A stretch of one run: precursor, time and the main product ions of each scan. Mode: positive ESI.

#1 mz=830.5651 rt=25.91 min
W [below 5%]:
68.9373; 69.0709; 109.1018; 135.1162; 436.8307; 467.4684
M [5-25%]:
667.7952; 775.6658
S [above 25% of base peak]:
86.0969; 146.9818; 647.5035

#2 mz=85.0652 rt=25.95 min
W [below 5%]:
55.0549
M [5-25%]:
57.0706; 67.0549
S [above 25% of base peak]:
85.0654

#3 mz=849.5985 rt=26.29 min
W [below 5%]:
240.9858; 257.0799; 315.1210; 327.1205; 339.1553; 384.4643; 529.4941; 666.4538; 831.5941
M [5-25%]:
86.0969; 146.9817; 423.2130; 849.5911
S [above 25% of base peak]:
341.1357

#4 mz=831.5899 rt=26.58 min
W [below 5%]:
74.0554; 93.8601; 109.0604; 137.0743; 253.1132; 340.1672; 353.1721
M [5-25%]:
86.0970; 173.0935; 257.0794; 272.1030; 648.5007
S [above 25% of base peak]:
146.9819; 831.5898

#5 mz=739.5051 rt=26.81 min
W [below 5%]:
68.9274; 88.9462
M [5-25%]:
251.2147; 283.0648; 682.1565; 739.5010
S [above 25% of base peak]:
197.0211; 209.0209

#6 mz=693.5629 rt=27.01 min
W [below 5%]:
52.2427; 52.5015; 60.7599; 134.7689
M [5-25%]:
92.0379
S [above 25% of base peak]:
633.5464; 693.5648

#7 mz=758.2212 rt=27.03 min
W [below 5%]:
223.0638; 227.0214; 324.9854; 342.9972; 418.9944
M [5-25%]:
221.0842; 281.0508; 285.0093; 341.0181; 344.9763; 355.0696; 415.0361
S [above 25% of base peak]:
73.0474; 91.0578; 149.0449; 167.0554; 225.0428; 239.0948; 299.0617; 359.0283

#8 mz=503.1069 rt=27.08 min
W [below 5%]:
146.8847; 335.1857
M [5-25%]:
73.0474; 91.0579; 221.0818; 239.0943; 281.0514; 326.9700; 359.0279; 391.8467
S [above 25% of base peak]:
149.0449; 167.0553; 299.0614; 344.9756

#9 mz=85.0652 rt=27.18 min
M [5-25%]:
57.0707; 67.0553
S [above 25% of base peak]:
85.0653

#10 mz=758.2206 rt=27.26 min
W [below 5%]:
150.0957; 156.1193; 244.2621; 256.3061
M [5-25%]:
146.8546; 221.0852; 225.0421; 239.0952; 281.0515; 285.0105; 341.0204; 344.9765; 355.0696; 415.0392; 596.6860
S [above 25% of base peak]:
73.0474; 91.0578; 149.0451; 167.0555; 299.0619; 359.0286

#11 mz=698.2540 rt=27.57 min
W [below 5%]:
67.9514; 209.0108; 285.0105; 355.0720; 416.8232
M [5-25%]:
73.0473; 91.0577; 227.0220; 281.0500; 295.1035; 369.1217
S [above 25% of base peak]:
149.0449; 167.0554; 221.0842; 225.0429; 239.0948; 299.0617

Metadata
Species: Caenorhabditis elegans
Acquired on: Q Exactive HF
Study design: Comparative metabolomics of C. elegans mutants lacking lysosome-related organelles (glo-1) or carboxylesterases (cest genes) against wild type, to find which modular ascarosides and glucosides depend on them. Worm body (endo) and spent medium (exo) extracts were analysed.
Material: worm body (endo-metabolome)
Genotype: wild type (N2)
Method: MS2 acquisition: top5
Dataset: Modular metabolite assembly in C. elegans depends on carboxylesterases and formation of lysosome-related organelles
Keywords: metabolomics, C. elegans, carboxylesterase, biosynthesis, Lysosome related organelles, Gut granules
